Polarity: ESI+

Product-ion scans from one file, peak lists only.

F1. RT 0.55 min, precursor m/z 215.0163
58.0654 14
215.0167 100

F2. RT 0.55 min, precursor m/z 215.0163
58.0654 19
215.0163 100

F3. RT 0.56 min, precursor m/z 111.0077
68.9972 100

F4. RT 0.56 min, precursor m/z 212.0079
98.0125 18
111.0020 27
134.0048 46
143.0105 64
144.0074 59
153.0128 27
156.9971 100
158.9952 29
166.0024 67
167.9999 21
177.0066 28
179.9998 44
189.0050 73

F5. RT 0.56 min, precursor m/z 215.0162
58.0654 13
215.0170 100

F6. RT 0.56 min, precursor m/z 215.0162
58.0653 9
215.0162 100

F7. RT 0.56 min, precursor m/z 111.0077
68.9972 100

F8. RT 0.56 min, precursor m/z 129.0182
68.9972 100
84.0444 14
84.0808 23
112.0757 33

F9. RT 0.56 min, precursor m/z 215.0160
58.0653 10
215.0168 100

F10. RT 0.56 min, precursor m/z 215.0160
58.0653 10
215.0161 100

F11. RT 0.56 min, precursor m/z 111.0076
68.9971 100

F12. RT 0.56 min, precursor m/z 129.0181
68.9971 100
84.0443 13
84.0807 20
112.0756 28

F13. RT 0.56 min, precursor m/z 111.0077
68.9972 100
111.0078 6

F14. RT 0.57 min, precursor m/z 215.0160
58.0654 18
215.0174 100

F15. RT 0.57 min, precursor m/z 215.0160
58.0653 18
215.0161 100

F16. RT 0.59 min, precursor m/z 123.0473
62.9901 27
77.0056 26
80.0495 44
95.0491 100
105.0369 88
123.0445 37

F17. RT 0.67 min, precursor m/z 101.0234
73.0285 100

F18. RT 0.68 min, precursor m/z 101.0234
97.0285 5
101.0234 100

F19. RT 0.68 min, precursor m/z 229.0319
229.0320 100

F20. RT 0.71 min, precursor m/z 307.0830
307.0830 100

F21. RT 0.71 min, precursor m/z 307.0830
84.0445 75
130.0500 100

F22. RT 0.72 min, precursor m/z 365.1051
365.1050 100

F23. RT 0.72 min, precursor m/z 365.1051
203.0528 6
365.1056 100

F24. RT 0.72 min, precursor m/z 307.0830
84.0445 78
130.0499 100

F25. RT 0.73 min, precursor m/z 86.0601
69.0336 40
86.0601 100

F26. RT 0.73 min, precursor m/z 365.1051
203.0529 4
365.1054 100

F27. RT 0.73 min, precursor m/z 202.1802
202.1800 100

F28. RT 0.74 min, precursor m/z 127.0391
123.0441 41
127.0390 100

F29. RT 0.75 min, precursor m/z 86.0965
71.0730 81
86.0965 100

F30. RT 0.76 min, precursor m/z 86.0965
71.0731 65
86.0966 100

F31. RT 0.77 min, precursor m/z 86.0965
69.0700 44
86.0965 100

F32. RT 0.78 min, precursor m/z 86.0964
86.0964 100

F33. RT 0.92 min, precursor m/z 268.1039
136.0619 100
268.1040 25

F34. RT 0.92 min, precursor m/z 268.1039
136.0618 100
268.1039 30

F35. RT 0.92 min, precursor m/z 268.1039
136.0619 100
268.1041 42

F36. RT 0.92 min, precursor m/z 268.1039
136.0618 100
268.1039 24

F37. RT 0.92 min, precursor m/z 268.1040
136.0619 100
268.1040 37

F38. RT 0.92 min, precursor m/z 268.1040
136.0620 100
268.1041 29

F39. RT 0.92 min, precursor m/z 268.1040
136.0619 100
268.1041 36

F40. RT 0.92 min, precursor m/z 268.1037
136.0618 100
268.1037 27
